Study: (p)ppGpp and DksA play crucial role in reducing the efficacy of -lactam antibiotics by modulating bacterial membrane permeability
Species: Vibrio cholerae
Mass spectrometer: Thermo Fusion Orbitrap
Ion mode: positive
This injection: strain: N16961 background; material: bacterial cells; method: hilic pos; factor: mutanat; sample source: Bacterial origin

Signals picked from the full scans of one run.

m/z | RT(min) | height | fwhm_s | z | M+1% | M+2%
662.5204 | 4.61 | 6.1e3 | 12 | - | - | -
574.6112 | 4.61 | 5.3e3 | 14 | - | - | -
136.1121 | 4.64 | 4.0e4 | 16 | - | - | -
259.1653 | 4.64 | 2.5e4 | 12 | - | - | -
306.0486 | 4.64 | 1.1e4 | 11 | - | - | -
692.3770 | 4.64 | 9.5e3 | 66 | - | - | -
348.8189 | 4.64 | 7.7e3 | 12 | - | - | -
389.0951 | 4.64 | 6.5e3 | 108 | - | - | -
125.1074 | 4.64 | 5.2e3 | 53 | - | - | -
606.5595 | 4.64 | 5.1e3 | 9 | - | - | -
285.0831 | 4.67 | 1.7e4 | 9 | - | - | -
323.0389 | 4.67 | 1.7e4 | 7 | - | - | -
136.0216 | 4.67 | 1.6e4 | 222 | - | - | -
208.0137 | 4.67 | 1.2e4 | 39 | - | - | -
157.0761 | 4.67 | 7.3e3 | 18 | - | - | -
688.4913 | 4.67 | 6.8e3 | 51 | - | - | -
124.0870 | 4.67 | 5.5e3 | 90 | - | - | -
192.0397 | 4.67 | 5.1e3 | 11 | - | - | -
205.0972 | 4.70 | 5.1e4 | 23 | 1 | 12 | -
243.0603 | 4.70 | 2.6e4 | 20 | - | - | -
159.0917 | 4.70 | 2.2e4 | 21 | - | - | -
94.0653 | 4.70 | 2.0e4 | 349 | - | - | -
255.2193 | 4.70 | 1.9e4 | 7 | - | - | -
525.2808 | 4.70 | 7.9e3 | 46 | - | - | -
490.5482 | 4.70 | 6.5e3 | 12 | - | - | -
409.2716 | 4.70 | 5.7e3 | 120 | - | - | -
144.0656 | 4.70 | 5.7e3 | 16 | - | - | -
444.4049 | 4.70 | 4.8e3 | 35 | - | - | -
691.5103 | 4.70 | 4.7e3 | 18 | - | - | -
482.3353 | 4.73 | 3.4e4 | 7 | 2 | 71 | -
188.0706 | 4.73 | 2.3e4 | 23 | - | - | -
162.0761 | 4.73 | 1.7e4 | 11 | - | - | -
256.2635 | 4.73 | 6.7e3 | 223 | - | - | -
382.0107 | 4.73 | 6.5e3 | 12 | - | - | -
600.4727 | 4.73 | 4.9e3 | 11 | - | - | -
764.5434 | 4.76 | 7.9e3 | 23 | - | - | -
553.3690 | 4.76 | 6.9e3 | 69 | - | - | -
227.0863 | 4.76 | 5.6e3 | 14 | - | - | -
101.0962 | 4.76 | 5.4e3 | 16 | - | - | -
736.5124 | 4.76 | 5.0e3 | 12 | - | - | -
151.0965 | 4.76 | 5.0e3 | 9 | - | - | -
338.3418 | 4.76 | 4.8e3 | 12 | - | - | -
89.0598 | 4.76 | 4.6e3 | 32 | - | - | -
754.9258 | 4.79 | 5.2e4 | 9 | - | - | -
775.8551 | 4.79 | 5.1e4 | 7 | - | - | -
777.8523 | 4.79 | 4.9e4 | 7 | - | - | -
752.9287 | 4.79 | 4.7e4 | 9 | - | - | -
756.9229 | 4.79 | 4.1e4 | 9 | - | - | -
239.1060 | 4.79 | 3.5e4 | 12 | - | - | -
773.8581 | 4.79 | 3.4e4 | 7 | - | - | -
796.7847 | 4.79 | 3.0e4 | 7 | - | - | -
798.7816 | 4.79 | 3.0e4 | 7 | - | - | -
779.8495 | 4.79 | 2.8e4 | 11 | - | - | -
794.7876 | 4.79 | 2.4e4 | 7 | - | - | -
285.0961 | 4.79 | 2.1e4 | 14 | - | - | -
277.0619 | 4.79 | 2.0e4 | 11 | - | - | -
780.8105 | 4.79 | 1.9e4 | 7 | - | - | -
801.7402 | 4.79 | 1.7e4 | 20 | - | - | -
800.7787 | 4.79 | 1.6e4 | 7 | - | - | -
282.0834 | 4.79 | 1.6e4 | 14 | - | - | -
782.8076 | 4.79 | 1.2e4 | 55 | - | - | -
603.8089 | 4.79 | 9.7e3 | 14 | - | - | -
300.0939 | 4.79 | 9.3e3 | 14 | - | - | -
156.0516 | 4.79 | 8.0e3 | 11 | - | - | -
288.0939 | 4.79 | 6.7e3 | 11 | - | - | -
153.1274 | 4.79 | 4.9e3 | 12 | - | - | -
509.8733 | 4.79 | 4.6e3 | 9 | - | - | -
855.5782 | 4.79 | 4.6e3 | 16 | - | - | -
681.7355 | 4.79 | 4.6e3 | 12 | - | - | -
380.0136 | 4.82 | 1.8e4 | 18 | - | - | -
527.8787 | 4.82 | 1.5e4 | 16 | - | - | -
619.7826 | 4.82 | 1.1e4 | 18 | - | - | -
323.0521 | 4.82 | 1.0e4 | 18 | - | - | -
693.7151 | 4.82 | 1.0e4 | 16 | - | - | -
567.1908 | 4.82 | 8.8e3 | 12 | - | - | -
471.9173 | 4.82 | 8.5e3 | 12 | - | - | -
460.9623 | 4.82 | 7.9e3 | 16 | - | - | -
601.8115 | 4.82 | 7.4e3 | 14 | - | - | -
320.0393 | 4.82 | 7.2e3 | 14 | - | - | -
182.1176 | 4.82 | 7.1e3 | 21 | - | - | -
531.8734 | 4.82 | 6.7e3 | 12 | - | - | -
315.0180 | 4.82 | 6.1e3 | 11 | - | - | -
751.6734 | 4.82 | 5.9e3 | 12 | - | - | -
427.3784 | 4.82 | 5.4e3 | 18 | - | - | -
605.8065 | 4.82 | 5.1e3 | 12 | - | - | -
708.3511 | 4.82 | 4.9e3 | 28 | - | - | -
306.7400 | 4.82 | 4.9e3 | 53 | - | - | -
513.9020 | 4.82 | 4.6e3 | 9 | - | - | -
419.9669 | 4.82 | 4.4e3 | 12 | - | - | -
306.0809 | 4.85 | 6.1e4 | 18 | 1 | 13 | -
395.9875 | 4.85 | 4.0e4 | 18 | - | - | -
360.0107 | 4.85 | 4.0e4 | 18 | 1 | 14 | 14
545.8499 | 4.85 | 2.2e4 | 18 | - | - | -
435.9409 | 4.85 | 1.7e4 | 18 | - | - | -
342.1521 | 4.85 | 1.6e4 | 14 | - | - | -
605.1467 | 4.85 | 1.3e4 | 14 | - | - | -
344.0369 | 4.85 | 1.2e4 | 18 | - | - | -
547.8474 | 4.85 | 1.0e4 | 16 | - | - | -
469.9200 | 4.85 | 9.8e3 | 18 | - | - | -
653.3597 | 4.85 | 8.7e3 | 16 | - | - | -
617.7852 | 4.85 | 8.4e3 | 11 | - | - | -
621.7800 | 4.85 | 7.7e3 | 14 | - | - | -
452.3219 | 4.85 | 7.6e3 | 218 | - | - | -
423.0065 | 4.85 | 7.1e3 | 12 | - | - | -
244.1115 | 4.85 | 5.9e3 | 14 | - | - | -
433.9434 | 4.88 | 3.2e4 | 18 | - | - | -
232.9015 | 4.88 | 2.3e4 | 14 | - | - | -
397.9850 | 4.88 | 1.9e4 | 18 | - | - | -
543.8527 | 4.88 | 1.8e4 | 18 | - | - | -
529.8759 | 4.88 | 1.5e4 | 18 | - | - | -
206.0668 | 4.88 | 1.1e4 | 280 | - | - | -
738.5284 | 4.88 | 1.1e4 | 21 | - | - | -
695.7123 | 4.88 | 8.4e3 | 12 | - | - | -
679.7383 | 4.88 | 7.9e3 | 14 | - | - | -
453.9461 | 4.88 | 7.4e3 | 11 | - | - | -
283.0912 | 4.88 | 6.7e3 | 12 | - | - | -
588.5879 | 4.88 | 6.0e3 | 12 | - | - | -
440.7228 | 4.88 | 5.7e3 | 7 | - | - | -
272.0991 | 4.88 | 5.5e3 | 12 | - | - | -
394.3469 | 4.88 | 5.3e3 | 30 | - | - | -
198.0074 | 4.88 | 4.6e3 | 11 | - | - | -
184.1332 | 4.91 | 6.2e4 | 7 | - | - | -
227.0429 | 4.91 | 1.9e4 | 7 | - | - | -
417.9695 | 4.91 | 9.6e3 | 18 | - | - | -
323.2987 | 4.91 | 6.7e3 | 73 | - | - | -
438.7254 | 4.91 | 5.1e3 | 9 | - | - | -
398.1689 | 4.94 | 2.4e4 | 11 | - | - | -
297.1810 | 4.94 | 1.3e4 | 16 | - | - | -
297.2173 | 4.94 | 1.1e4 | 82 | - | - | -
456.6968 | 4.94 | 8.4e3 | 7 | - | - | -
346.2225 | 4.94 | 8.0e3 | 27 | - | - | -
454.6993 | 4.94 | 7.1e3 | 9 | - | - | -
178.1227 | 4.94 | 5.1e3 | 68 | - | - | -
532.4396 | 4.94 | 4.7e3 | 12 | - | - | -
243.1829 | 4.96 | 4.6e4 | 9 | - | - | -
394.6493 | 4.96 | 3.6e4 | 87 | - | - | -
485.3587 | 4.96 | 1.4e4 | 7 | - | - | -
315.1915 | 4.96 | 8.9e3 | 12 | - | - | -
353.1474 | 4.96 | 8.8e3 | 14 | - | - | -
203.1390 | 4.96 | 8.2e3 | 27 | - | - | -
226.1802 | 4.96 | 6.5e3 | 59 | - | - | -
497.5983 | 4.96 | 6.3e3 | 16 | - | - | -
273.8032 | 4.96 | 5.3e3 | 20 | - | - | -
638.4131 | 4.96 | 5.0e3 | 18 | - | - | -
150.0065 | 4.96 | 4.6e3 | 16 | - | - | -
375.2616 | 4.99 | 3.6e4 | 5 | - | - | -
146.1176 | 4.99 | 1.6e4 | 14 | - | - | -
456.6026 | 4.99 | 8.6e3 | 158 | - | - | -
634.4185 | 4.99 | 8.2e3 | 82 | - | - | -
137.0652 | 4.99 | 7.6e3 | 94 | - | - | -
419.6712 | 4.99 | 5.8e3 | 21 | - | - | -
490.5481 | 4.99 | 5.5e3 | 16 | - | - | -
282.2792 | 4.99 | 5.1e3 | 14 | - | - | -
123.0917 | 4.99 | 5.0e3 | 14 | - | - | -
827.6250 | 4.99 | 4.4e3 | 16 | - | - | -
166.1227 | 5.02 | 3.9e4 | 7 | - | - | -
412.6206 | 5.02 | 2.8e4 | 128 | - | - | -
198.0873 | 5.02 | 2.4e4 | 9 | - | - | -
472.5765 | 5.02 | 1.7e4 | 89 | - | - | -
622.4391 | 5.02 | 8.2e3 | 35 | - | - | -
868.5225 | 5.02 | 8.0e3 | 119 | - | - | -
604.4677 | 5.02 | 7.7e3 | 23 | - | - | -
302.7456 | 5.02 | 6.9e3 | 126 | - | - | -
522.5208 | 5.02 | 6.8e3 | 34 | - | - | -
931.3106 | 5.02 | 5.9e3 | 16 | - | - | -
678.4002 | 5.02 | 5.7e3 | 18 | - | - | -
871.4801 | 5.02 | 5.4e3 | 25 | - | - | -
257.2476 | 5.02 | 4.8e3 | 18 | - | - | -
990.1040 | 5.02 | 4.8e3 | 23 | - | - | -
336.6907 | 5.05 | 5.9e4 | 126 | - | - | -
262.7580 | 5.05 | 5.3e4 | 163 | - | - | -
517.1432 | 5.05 | 4.2e4 | 7 | - | - | -
322.7140 | 5.05 | 2.2e4 | 126 | - | - | -
488.5507 | 5.05 | 1.6e4 | 83 | - | - | -
546.5091 | 5.05 | 1.4e4 | 30 | - | - | -
304.7427 | 5.05 | 1.2e4 | 55 | - | - | -
908.3841 | 5.05 | 7.7e3 | 27 | - | - | -
929.3132 | 5.05 | 6.7e3 | 25 | - | - | -
696.3714 | 5.05 | 6.3e3 | 57 | - | - | -
976.1273 | 5.05 | 5.7e3 | 32 | - | - | -
869.4833 | 5.05 | 5.7e3 | 16 | - | - | -
844.6349 | 5.05 | 5.7e3 | 30 | - | - | -
611.1847 | 5.05 | 5.5e3 | 39 | - | - | -
151.0966 | 5.05 | 5.2e3 | 25 | - | - | -
410.6233 | 5.08 | 3.2e4 | 123 | - | - | -
100.1122 | 5.08 | 2.6e4 | 7 | - | - | -
468.5819 | 5.08 | 2.6e4 | 89 | - | - | -
408.6261 | 5.08 | 1.9e4 | 83 | - | - | -
392.6520 | 5.08 | 1.8e4 | 83 | - | - | -
454.6051 | 5.08 | 1.4e4 | 83 | - | - | -
414.6181 | 5.08 | 1.4e4 | 28 | - | - | -
398.6440 | 5.08 | 1.3e4 | 82 | - | - | -
380.6726 | 5.08 | 1.3e4 | 20 | - | - | -
466.5847 | 5.08 | 1.3e4 | 87 | - | - | -
116.0529 | 5.08 | 1.0e4 | 121 | - | - | -
676.4031 | 5.08 | 7.5e3 | 32 | - | - | -
992.1016 | 5.08 | 6.7e3 | 48 | - | - | -
194.1024 | 5.08 | 5.9e3 | 9 | - | - | -
910.3810 | 5.08 | 5.9e3 | 21 | - | - | -
513.5724 | 5.08 | 5.4e3 | 7 | - | - | -
